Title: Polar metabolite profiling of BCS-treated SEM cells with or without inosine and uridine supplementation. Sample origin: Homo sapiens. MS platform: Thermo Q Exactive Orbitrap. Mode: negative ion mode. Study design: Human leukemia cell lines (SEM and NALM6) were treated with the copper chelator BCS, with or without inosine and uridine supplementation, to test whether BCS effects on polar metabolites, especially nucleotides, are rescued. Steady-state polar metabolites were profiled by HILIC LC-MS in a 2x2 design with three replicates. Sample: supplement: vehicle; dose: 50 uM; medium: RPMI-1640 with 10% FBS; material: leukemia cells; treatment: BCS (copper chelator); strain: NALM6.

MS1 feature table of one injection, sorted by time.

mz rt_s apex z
299.041 630 1.3e5 -
113.037 630 9.9e4 -
144.032 630 9.7e4 -
509.059 630 9.5e4 -
156.014 630 9.4e4 -
100.008 630 7.9e4 -
87.009 632 1.2e6 -
426.031 632 3.3e5 -
241.060 632 2.4e5 -
261.061 632 1.5e5 -
291.008 632 1.0e5 -
134.026 632 9.0e4 -
102.028 632 5.7e4 -
127.005 633 1.6e6 -
341.073 633 1.3e6 1
557.081 633 2.6e5 -
295.885 633 2.1e5 -
538.072 633 1.1e5 -
208.986 633 7.3e4 -
347.040 633 7.3e4 -
135.026 634 9.3e5 -
71.014 634 3.9e5 -
275.041 634 3.3e5 -
698.072 634 1.4e5 -
206.031 634 1.3e5 -
115.041 634 1.1e5 -
171.001 634 9.3e4 -
153.994 634 8.8e4 -
156.003 634 6.6e4 -
95.014 634 6.6e4 -
451.073 635 3.6e5 -
379.088 635 3.6e5 -
135.016 635 1.7e5 -
180.031 635 8.9e4 -
335.061 635 8.7e4 -
124.989 635 5.9e4 -
87.009 636 1.1e6 -
277.056 636 3.0e5 -
154.976 636 1.7e5 -
178.993 636 1.7e5 -
238.979 636 1.6e5 -
368.977 636 1.4e5 -
303.016 636 1.3e5 -
156.031 636 1.3e5 -
336.327 636 1.2e5 -
382.965 636 1.2e5 -
275.088 636 1.1e5 -
357.047 636 1.0e5 -
118.024 636 9.9e4 -
307.031 636 9.1e4 -
166.045 636 8.9e4 -
135.073 637 5.9e5 -
227.202 637 1.4e5 -
400.994 637 1.2e5 -
312.172 637 1.1e5 -
138.039 637 8.6e4 -
140.013 637 8.5e4 -
118.006 637 6.4e4 -
184.987 639 6.8e5 -
205.160 639 1.5e5 -
440.071 639 1.3e5 -
290.020 639 1.2e5 -
145.052 639 9.2e4 -
235.046 640 6.8e5 -
134.991 640 3.7e5 -
291.016 640 3.2e5 -
149.010 640 2.7e5 -
319.011 640 2.0e5 -
395.083 640 1.4e5 -
288.975 640 1.1e5 -
92.027 640 1.0e5 -
231.051 640 1.0e5 -
213.977 640 7.9e4 -
402.011 640 7.1e4 -
117.021 641 1.5e6 -
246.990 641 1.9e5 -
84.009 641 1.5e5 -
85.004 641 1.2e5 -
421.042 641 1.2e5 -
207.025 641 1.2e5 -
485.094 641 8.6e4 -
168.014 641 8.0e4 -
393.067 641 7.1e4 -
113.001 641 6.7e4 -
263.944 641 6.6e4 -
263.022 642 3.5e5 -
509.059 642 1.4e5 -
326.188 642 1.4e5 -
291.008 642 1.1e5 -
280.056 642 1.1e5 -
491.048 642 1.0e5 -
542.089 642 8.5e4 -
210.042 642 7.9e4 -
261.948 643 4.6e5 -
422.790 643 1.7e5 -
143.109 643 1.6e5 -
667.024 643 1.2e5 -
139.016 643 8.0e4 -
317.052 643 6.6e4 -
71.014 644 3.9e5 -
239.004 644 2.7e5 -
295.031 644 1.1e5 -
131.000 644 1.0e5 -
168.031 644 8.3e4 -
135.017 644 8.0e4 -
541.085 646 2.9e5 -
339.057 646 2.6e5 -
295.067 646 1.5e5 -
423.249 646 1.4e5 -
421.996 646 1.2e5 -
201.005 646 9.6e4 -
244.970 646 6.7e4 -
336.046 647 8.1e5 -
155.000 647 5.5e5 -
525.053 647 2.1e5 -
136.037 647 1.5e5 -
248.973 647 1.4e5 -
115.078 647 9.4e4 -
289.068 647 6.8e4 -
265.056 648 4.2e5 -
404.028 648 2.3e5 -
213.041 648 1.3e5 -
395.064 648 1.2e5 -
100.012 648 6.4e4 -
326.974 648 6.0e4 -
334.046 649 1.8e6 -
365.035 649 3.6e5 -
427.073 649 2.7e5 -
343.031 649 2.0e5 -
128.000 649 1.9e5 -
463.017 649 1.6e5 -
494.047 649 1.5e5 -
197.997 649 1.4e5 -
333.046 649 1.2e5 -
399.042 649 1.0e5 -
403.031 649 8.9e4 -
351.056 649 8.1e4 -
229.959 649 6.9e4 -
125.037 649 6.1e4 -
133.016 650 1.2e6 1
135.074 650 2.8e5 -
395.028 650 2.4e5 -
337.049 650 2.4e5 -
170.011 650 1.9e5 -
555.065 650 1.5e5 -
313.020 650 1.4e5 -
406.044 650 1.4e5 -
249.062 650 1.2e5 -
449.038 650 1.1e5 -
212.975 650 8.1e4 -
171.989 650 7.8e4 -
237.025 650 7.3e4 -
124.005 650 6.6e4 -
483.043 651 1.2e6 1
482.047 651 2.9e5 -
477.069 651 2.3e5 -
96.960 653 8.1e5 -
285.025 653 4.0e5 -
371.539 653 2.6e5 2
337.022 653 2.1e5 -
254.979 653 1.4e5 -
338.066 653 1.4e5 -
929.303 653 1.4e5 -
441.069 653 1.3e5 -
136.005 653 8.7e4 -
227.022 653 8.7e4 -
101.005 653 6.9e4 -
273.025 653 6.9e4 -
87.009 654 1.1e6 -
155.000 654 6.9e5 -
523.074 654 4.1e5 -
744.086 654 3.8e5 1
71.014 654 3.5e5 -
578.960 654 2.7e5 -
353.053 654 1.8e5 -
410.102 654 1.6e5 -
417.052 654 1.4e5 -
291.053 654 1.2e5 -
175.017 654 1.2e5 -
257.030 654 1.0e5 -
93.035 654 9.8e4 -
188.021 654 9.0e4 -
382.965 654 8.3e4 -
135.048 654 7.2e4 -
178.016 654 7.1e4 -
162.021 654 7.0e4 -
426.070 655 1.5e6 -
75.009 655 8.7e5 -
193.036 655 2.7e5 -
440.998 655 2.7e5 -
342.094 655 1.0e5 -
435.078 655 1.0e5 -
737.997 655 9.7e4 -
527.069 655 8.4e4 -
479.048 655 7.9e4 -
118.006 655 7.7e4 -
133.016 656 1.4e6 -
485.059 656 5.0e5 1
495.043 656 4.1e5 -
439.034 656 2.9e5 -
407.063 656 2.5e5 -
497.059 656 1.6e5 -
443.013 656 1.1e5 -
311.062 656 7.6e4 -
279.036 657 1.3e6 1
409.099 657 7.6e5 -
408.059 657 6.4e5 1
426.057 657 6.3e5 -
312.008 657 3.7e5 -
393.048 657 3.5e5 -
297.153 657 1.3e5 -
283.067 657 1.2e5 -
454.091 657 1.0e5 -
479.085 657 1.0e5 -
524.078 657 9.6e4 -
140.982 657 9.3e4 -
349.041 657 6.9e4 -
313.004 658 1.1e6 -
100.988 658 4.5e5 -
338.966 658 4.2e5 -
484.063 658 1.8e5 -
392.053 658 1.3e5 -
88.966 658 1.1e5 -
451.053 658 1.0e5 -
276.987 658 1.0e5 -
328.980 658 9.7e4 -
171.104 658 8.6e4 -
119.036 658 6.7e4 -
188.983 660 2.1e5 -
505.083 660 1.7e5 -
292.067 660 1.2e5 -
219.176 660 1.0e5 -
441.050 660 9.7e4 -
161.037 660 8.7e4 -
284.268 660 8.1e4 -
130.967 660 6.8e4 -
143.036 660 6.5e4 -
233.011 661 1.6e6 1
133.016 661 1.4e6 1
161.027 661 5.9e5 -
365.017 661 5.6e5 1
232.015 661 4.6e5 -
323.006 661 3.2e5 -
247.007 661 2.5e5 -
400.984 661 2.4e5 -
416.943 661 2.4e5 -
262.025 661 1.9e5 -
617.955 661 1.9e5 -
467.084 661 1.8e5 -
418.959 661 1.7e5 -
364.021 661 1.5e5 -
263.004 661 1.3e5 -
377.017 661 1.3e5 -
522.078 661 1.1e5 -
318.992 661 1.0e5 -
157.088 661 8.6e4 -
154.001 661 7.4e4 -
309.992 661 6.3e4 -
263.021 662 5.6e5 -
245.011 662 3.3e5 -
89.010 662 2.6e5 -
336.057 662 2.4e5 -
260.009 662 2.2e5 -
186.966 662 2.2e5 -
321.008 662 1.6e5 -
175.018 662 1.5e5 -
293.534 662 1.4e5 -
129.040 662 1.3e5 -
350.975 662 1.3e5 -
132.000 662 1.2e5 -
234.903 662 1.0e5 -
244.015 662 9.9e4 -
322.010 662 9.8e4 -
189.022 662 8.4e4 -
173.027 662 8.4e4 -
112.042 662 6.5e4 -
399.987 662 6.2e4 -
189.005 662 5.9e4 -
588.075 663 6.1e5 -
322.971 663 4.8e5 -
201.052 663 2.5e5 -
235.027 663 2.3e5 -
340.982 663 1.7e5 -
160.031 663 1.5e5 -
149.956 663 1.3e5 -
400.949 663 1.1e5 -
251.077 663 9.9e4 -
553.011 663 9.7e4 -
156.014 663 9.3e4 -
305.062 663 9.1e4 -
230.996 663 8.0e4 -
304.012 663 6.9e4 -
273.006 664 1.4e6 1
289.001 664 1.3e6 1
301.020 664 8.5e5 1
261.006 664 8.1e5 1
132.996 664 6.8e5 -
128.969 664 5.1e5 -
201.041 664 4.8e5 -
204.980 664 4.4e5 -
221.939 664 4.1e5 -
288.004 664 3.9e5 -
272.009 664 3.7e5 -
299.916 664 3.2e5 1
200.966 664 3.2e5 -
364.052 664 2.8e5 -
300.914 664 2.4e5 -
376.894 664 2.3e5 -
617.154 664 2.2e5 -
154.948 664 2.1e5 -
320.991 664 1.9e5 -
226.932 664 1.6e5 -
155.036 664 1.4e5 -
130.016 664 9.3e4 -
114.986 664 8.6e4 -
314.006 664 8.5e4 -
368.994 664 8.1e4 -
288.017 664 7.0e4 -
286.919 664 5.5e4 -
210.973 665 1.0e6 -
110.971 665 5.8e5 -
270.939 665 3.8e5 -
290.948 665 2.6e5 -
510.956 665 1.8e5 -
200.954 665 1.7e5 -
282.957 665 1.2e5 -
384.989 665 1.2e5 -
203.984 665 1.1e5 -
192.963 665 9.9e4 -
269.943 665 7.5e4 -
174.963 665 6.4e4 -
291.016 667 2.4e5 -
287.953 667 1.7e5 -
611.147 667 1.1e5 -
437.038 667 9.2e4 -
162.920 667 9.2e4 -
255.015 667 8.5e4 -
266.023 667 8.0e4 -
461.093 667 7.3e4 -
296.026 667 7.0e4 -
133.016 668 1.4e6 -
88.990 668 4.7e5 -
166.976 668 2.8e5 -
175.032 668 1.7e5 -
201.022 668 1.2e5 -
202.942 668 1.1e5 -
589.078 668 1.1e5 -
139.024 668 1.1e5 -
276.987 668 8.3e4 -
175.087 668 7.5e4 -
288.950 669 8.1e5 -
281.015 669 4.1e5 -
245.030 669 3.6e5 -
391.051 669 3.1e5 -
209.977 669 2.5e5 -
157.016 669 1.3e5 -
425.094 669 1.2e5 -
289.949 669 9.7e4 -
168.031 669 8.7e4 -
185.113 669 8.6e4 -
125.037 669 5.1e4 -
265.020 670 7.4e5 -
452.082 670 6.5e5 -
203.021 670 5.2e5 -
175.034 670 1.5e5 -
278.998 670 1.1e5 -
366.927 670 9.7e4 -
215.057 671 3.0e5 -
225.538 671 2.7e5 -
246.062 671 1.6e5 -
146.019 671 7.2e4 -
168.014 671 7.2e4 -
124.042 671 7.0e4 -
135.022 671 5.8e4 -
439.054 673 4.5e5 -
71.014 673 2.9e5 -
303.036 673 2.5e5 -
438.057 673 1.4e5 -
247.057 673 1.4e5 -
762.099 673 1.1e5 -
276.072 673 8.8e4 -
229.047 673 8.8e4 -
208.938 673 8.7e4 -
124.005 673 7.5e4 -
189.005 673 6.1e4 -
150.021 673 5.6e4 -
395.083 673 5.5e4 -
408.047 674 1.6e6 -
275.018 674 2.4e5 -
175.018 674 1.7e5 -
380.544 674 1.6e5 -
135.026 674 7.7e4 -
88.040 674 7.5e4 -
326.964 674 6.2e4 -
237.125 674 5.4e4 -
261.073 675 2.5e5 -
197.978 675 1.9e5 -
231.051 675 9.2e4 -
494.928 675 7.3e4 -
513.017 675 6.7e4 -
